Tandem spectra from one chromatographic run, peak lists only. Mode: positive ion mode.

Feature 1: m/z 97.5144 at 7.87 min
[
55.9347  201
56.0498  12
56.9426  13
56.9651  1000
63.0506  10
70.9417  11
72.9371  205
87.0040  107
90.9478  77
91.9212  12
]

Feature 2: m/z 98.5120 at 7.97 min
[
55.9348  266
56.9651  1000
72.9372  121
87.0044  64
90.9474  79
]

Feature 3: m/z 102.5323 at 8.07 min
[
56.9651  1000
70.0126  11
74.9755  18
79.0178  127
88.0230  139
97.0077  52
97.0290  10
]

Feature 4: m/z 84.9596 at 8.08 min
[
54.9661  34
56.9651  1000
67.0101  34
71.9519  225
84.9596  307
]

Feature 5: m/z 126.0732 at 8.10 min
[
56.9651  1000
67.9348  13
71.9519  131
75.0260  18
79.0210  16
84.9596  880
85.9631  16
91.9235  19
93.0366  120
102.9702  336
120.9808  197
]

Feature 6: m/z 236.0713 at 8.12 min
[
56.9651  1000
57.0702  42
59.9249  29
64.0016  30
66.0695  26
73.9913  116
74.9756  45
149.9630  31
209.0730  30
213.9239  36
213.9833  41
231.9951  514
236.0714  236
]

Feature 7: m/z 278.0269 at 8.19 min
[
51.0234  12
56.9651  1000
70.9672  12
73.9915  84
80.9480  16
119.9436  14
213.9838  71
231.9951  708
232.9985  24
236.0718  212
237.0753  28
250.0056  703
251.0083  66
255.0111  171
273.0219  82
]

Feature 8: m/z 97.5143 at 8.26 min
[
55.0544  11
55.9347  163
56.0498  19
56.9651  1000
70.9420  11
72.9372  153
87.0038  86
90.9477  81
96.0090  14
]

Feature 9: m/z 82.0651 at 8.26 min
[
53.0026  10
56.9651  1000
71.0292  22
74.9753  20
]

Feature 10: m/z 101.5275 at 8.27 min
[
56.9651  1000
59.0607  14
70.0126  14
79.0178  114
88.0231  170
97.0076  53
]

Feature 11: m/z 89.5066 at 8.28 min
[
55.9347  415
56.9651  1000
57.9353  23
72.9372  369
87.0039  145
]

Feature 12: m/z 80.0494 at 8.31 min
[
53.0025  378
54.9757  38
56.9651  1000
63.9979  105
80.0494  487
]

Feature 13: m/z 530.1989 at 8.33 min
[
56.9651  1000
154.9324  17
172.9426  103
190.9533  115
195.9587  80
213.9692  87
407.1192  43
425.1298  72
443.1408  353
444.1421  54
466.1573  29
484.1671  136
485.1697  25
489.1726  39
502.1780  17
507.1838  174
508.1859  42
]

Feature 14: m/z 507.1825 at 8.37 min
[
56.9651  1000
72.9375  40
77.9396  45
103.9111  42
172.9436  63
190.9532  50
392.3914  45
400.0414  52
425.1322  85
443.1408  365
484.1666  173
507.1844  57
]

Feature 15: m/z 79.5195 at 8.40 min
[
53.0026  311
56.9651  1000
57.0578  24
58.2680  25
59.7136  26
63.9980  173
67.5101  73
74.0123  33
76.5150  68
]

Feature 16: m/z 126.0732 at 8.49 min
[
56.9651  1000
71.9519  120
74.9754  18
84.9596  897
93.0366  120
102.9702  313
120.9808  228
]

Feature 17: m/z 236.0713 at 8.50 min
[
53.9708  25
55.9347  34
56.9651  1000
73.9914  75
196.1677  48
231.9954  371
236.0720  229
]

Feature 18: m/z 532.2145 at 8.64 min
[
56.9651  1000
172.9428  100
190.9533  195
195.9586  147
213.9696  157
345.8018  13
427.1463  24
445.1566  169
446.1574  24
468.1709  17
486.1824  117
491.1861  50
509.1990  227
510.2034  65
]

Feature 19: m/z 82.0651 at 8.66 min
[
53.0026  12
56.9651  1000
58.9611  13
71.0292  23
74.9754  20
]

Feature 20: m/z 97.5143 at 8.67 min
[
55.9347  144
56.9651  1000
72.9373  127
87.0041  95
90.9478  77
]

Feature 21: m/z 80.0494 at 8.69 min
[
53.0025  606
53.0389  47
53.9980  49
56.9651  1000
63.9980  272
80.0495  756
]

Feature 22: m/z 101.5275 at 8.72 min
[
56.9651  1000
59.0606  11
74.9754  16
79.0178  162
88.0231  156
97.0073  33
]

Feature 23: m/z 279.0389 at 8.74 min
[
56.9651  1000
57.0701  31
73.9913  54
80.0256  24
149.0232  150
150.0690  24
179.0701  30
213.9857  31
231.9952  624
232.9978  51
233.9904  47
238.0679  30
250.0055  808
251.0080  106
252.0021  46
255.0111  121
273.0219  101
279.0393  953
]

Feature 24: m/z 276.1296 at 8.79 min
[
55.0546  27
56.9651  488
71.9517  29
81.0704  29
83.0854  31
84.9598  44
95.0860  35
98.9755  53
101.8570  27
114.0145  28
116.9858  129
134.9967  48
236.0715  1000
]

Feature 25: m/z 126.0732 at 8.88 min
[
56.9651  1000
71.9519  107
74.9755  16
84.9597  908
93.0367  96
102.9703  374
120.9808  190
]

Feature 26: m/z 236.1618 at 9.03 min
[
55.9346  21
56.9651  1000
57.0702  35
67.0544  18
73.9913  176
74.9752  40
81.0699  23
91.9226  21
92.0016  26
101.9320  28
166.0169  30
174.2006  20
196.1698  105
231.9949  439
236.1617  397
]

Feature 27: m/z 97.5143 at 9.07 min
[
55.9347  138
56.0497  11
56.9651  1000
72.9371  142
74.9755  12
87.0039  86
90.9476  82
96.0092  10
]

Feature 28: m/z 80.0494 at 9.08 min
[
53.0026  541
56.9651  1000
63.9980  141
80.0495  590
]

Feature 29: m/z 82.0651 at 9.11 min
[
56.9651  1000
58.9610  13
71.0291  16
74.9754  22
]

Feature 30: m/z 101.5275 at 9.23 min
[
56.9651  1000
70.0126  11
74.9755  13
79.0178  158
88.0231  167
97.0283  11
]

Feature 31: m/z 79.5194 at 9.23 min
[
53.0025  582
53.0389  54
55.0181  55
56.9651  1000
57.4077  32
57.7164  29
59.4452  31
61.0110  74
63.9979  207
67.5103  33
]

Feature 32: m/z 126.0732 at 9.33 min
[
56.9651  1000
71.9519  116
84.9597  919
93.0367  81
102.9702  367
120.9808  228
]

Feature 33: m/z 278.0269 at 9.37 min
[
56.9651  989
73.9913  92
80.9476  19
97.0896  16
101.9320  29
149.0226  29
184.0278  20
213.9842  62
231.9951  759
232.9987  24
236.0716  259
237.0739  65
250.0057  1000
250.0317  30
251.0088  42
254.0827  19
255.0100  189
273.0220  99
]

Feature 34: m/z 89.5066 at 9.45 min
[
55.9347  598
56.9651  1000
72.9372  558
79.0178  27
87.0041  120
]

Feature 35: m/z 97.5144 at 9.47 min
[
55.9347  171
56.0498  12
56.9651  1000
72.9372  149
87.0041  84
90.9476  69
]

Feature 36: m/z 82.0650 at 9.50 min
[
56.9651  1000
58.9611  10
71.0292  13
74.9753  17
]

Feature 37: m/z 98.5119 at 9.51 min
[
55.9346  218
56.9651  1000
72.9372  80
87.0040  85
90.9478  49
96.0088  59
]

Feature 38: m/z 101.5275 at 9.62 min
[
56.9651  1000
74.9755  18
79.0179  151
88.0231  206
97.0285  27
]

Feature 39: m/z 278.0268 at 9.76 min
[
56.9651  1000
73.9914  107
74.9754  32
80.9477  24
101.9322  20
149.0238  32
151.0365  18
166.0177  28
197.0765  19
213.9841  38
231.9950  901
232.9993  40
236.0716  300
250.0056  998
251.0086  63
255.0110  201
268.0154  63
273.0223  114
]

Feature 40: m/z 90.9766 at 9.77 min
[
56.9651  1000
57.9351  24
79.0178  32
83.9270  22
88.0232  28
89.0065  24
]

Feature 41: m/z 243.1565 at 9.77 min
[
55.0181  33
56.9651  51
57.0702  36
133.0875  33
146.9975  31
226.1794  122
243.1567  1000
]

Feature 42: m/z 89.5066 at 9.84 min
[
53.9393  38
55.9347  714
56.9651  1000
57.9350  50
72.9371  726
87.0042  212
]

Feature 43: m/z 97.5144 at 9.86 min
[
55.9347  150
56.0496  18
56.9651  1000
72.9371  147
87.0040  72
90.9476  106
96.0089  10
]

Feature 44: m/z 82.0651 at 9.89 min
[
53.0026  12
56.9651  1000
58.9612  11
71.0291  12
74.9752  19
]

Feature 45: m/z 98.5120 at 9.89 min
[
55.9347  103
56.9651  1000
72.9371  135
90.9477  77
]

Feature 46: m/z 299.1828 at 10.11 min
[
56.9651  205
84.9595  62
86.0039  36
95.0851  34
299.1825  1000
]

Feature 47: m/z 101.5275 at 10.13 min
[
56.9651  1000
59.0606  19
74.9755  11
79.0179  144
88.0231  170
]

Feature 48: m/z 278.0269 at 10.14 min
[
50.0154  28
51.0233  134
56.9651  1000
73.9915  105
101.9324  27
166.0180  23
187.0283  35
213.9842  72
219.0569  278
231.9952  825
232.9981  59
236.0715  217
237.0750  25
250.0058  873
251.0096  59
255.0108  195
260.1771  31
273.0218  129
]

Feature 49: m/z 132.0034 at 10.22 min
[
55.9347  171
56.9651  131
57.9351  252
59.9306  133
62.9291  227
72.9371  196
86.0966  56
88.0215  171
90.9034  62
90.9477  201
93.0366  69
97.0075  1000
98.0072  72
99.0032  337
116.9720  118
117.9596  62
121.9655  44
122.0192  580
]

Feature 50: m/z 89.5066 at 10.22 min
[
53.9393  43
55.9347  906
56.9651  1000
57.9351  72
72.9371  872
75.9674  37
87.0040  263
]

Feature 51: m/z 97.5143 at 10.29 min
[
55.0548  14
55.9348  119
56.0499  11
56.9651  1000
72.9371  145
87.0040  83
90.9478  65
96.0096  18
]

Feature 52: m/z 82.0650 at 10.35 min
[
56.9651  1000
71.0292  16
74.9753  17
]

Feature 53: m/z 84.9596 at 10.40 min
[
53.0026  62
56.9651  1000
71.9519  149
84.9596  338
]

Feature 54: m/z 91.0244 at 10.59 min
[
52.0186  40
56.9651  1000
57.9350  53
88.0233  22
]

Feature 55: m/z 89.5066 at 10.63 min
[
55.9347  824
56.9651  1000
63.0415  41
72.9371  751
79.0178  50
87.0042  206
]

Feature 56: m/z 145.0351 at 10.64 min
[
53.0026  16
55.0546  14
55.9347  16
56.9651  113
58.0655  46
60.0447  38
62.9293  1000
71.0492  10
84.9597  122
88.0757  159
97.0077  229
99.0805  39
102.9704  46
103.9554  20
120.9811  15
121.9662  642
122.0192  216
]

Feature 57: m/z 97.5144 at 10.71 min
[
55.9348  133
56.0498  16
56.9651  1000
72.9372  155
87.0040  67
90.9477  66
]

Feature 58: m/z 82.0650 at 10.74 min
[
53.0025  12
56.9651  1000
58.9612  11
74.9754  26
]

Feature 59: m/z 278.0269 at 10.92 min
[
56.9651  1000
57.0702  21
73.9914  65
74.9754  25
213.9855  24
231.9952  721
232.9984  29
236.0716  235
237.0754  20
250.0056  777
251.0073  34
255.0111  215
268.0164  52
273.0208  131
275.9100  15
]

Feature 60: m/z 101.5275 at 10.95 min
[
56.9651  1000
59.0606  32
79.0178  148
88.0231  156
]

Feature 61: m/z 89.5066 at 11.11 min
[
55.9347  469
56.9651  1000
57.9351  77
72.9371  598
87.0040  163
]

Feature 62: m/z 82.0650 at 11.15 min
[
53.0026  15
56.9651  1000
71.0290  13
74.9753  22
79.0179  12
]

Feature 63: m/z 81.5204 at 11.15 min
[
53.0024  13
56.9651  1000
74.9755  19
]

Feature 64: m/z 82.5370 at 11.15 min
[
56.9651  1000
60.9580  39
71.0291  11
]

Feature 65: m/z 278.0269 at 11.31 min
[
56.9651  1000
57.0702  16
73.9913  86
74.9756  23
149.0233  30
166.0180  22
195.9730  21
213.9846  62
231.9951  714
232.9981  28
236.0716  285
237.0007  17
237.0741  67
250.0056  900
250.0317  16
251.0088  34
255.0108  179
273.0222  96
]

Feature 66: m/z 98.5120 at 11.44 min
[
52.0068  50
55.9348  126
56.9651  1000
72.9373  111
]

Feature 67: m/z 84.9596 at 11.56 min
[
53.0025  113
56.9651  1000
58.0216  47
71.9519  117
72.8934  53
84.9598  238
]

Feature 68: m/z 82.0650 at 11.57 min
[
53.0025  15
56.9651  1000
74.9755  18
]

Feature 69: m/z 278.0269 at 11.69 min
[
56.9651  1000
73.9914  106
74.9758  21
101.9319  23
149.0228  26
195.9727  21
213.9844  29
216.2320  20
219.1542  20
231.9952  808
232.9977  28
236.0715  348
237.0748  70
250.0057  930
251.0064  39
255.0113  188
256.0113  25
273.0226  137
]

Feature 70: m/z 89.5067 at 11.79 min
[
52.9184  37
54.9381  38
55.9347  934
56.9651  1000
57.9351  184
70.9422  45
71.8811  42
72.9371  947
87.0040  261
]

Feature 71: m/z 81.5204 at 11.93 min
[
53.0025  18
56.9651  1000
58.5048  21
67.5100  131
74.9753  24
76.5151  125
]

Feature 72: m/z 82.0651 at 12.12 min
[
53.0026  16
56.9651  1000
74.9755  23
]

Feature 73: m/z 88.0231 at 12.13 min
[
53.9393  496
54.9379  546
56.9652  573
70.0654  978
70.9419  564
71.0493  343
71.9404  1000
74.9974  331
88.0215  349
]

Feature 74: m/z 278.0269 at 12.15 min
[
56.9651  1000
73.9914  114
74.9753  36
149.0230  34
162.0701  21
166.0180  23
172.9525  28
187.0279  26
206.8842  21
213.9851  86
231.9952  780
232.9978  44
236.0712  275
237.0747  29
250.0057  970
251.0087  74
255.0105  193
273.0209  131
]

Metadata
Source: Homo sapiens
Mass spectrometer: Q Exactive
Material: plasma
Clinical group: first episode psychosis
Study: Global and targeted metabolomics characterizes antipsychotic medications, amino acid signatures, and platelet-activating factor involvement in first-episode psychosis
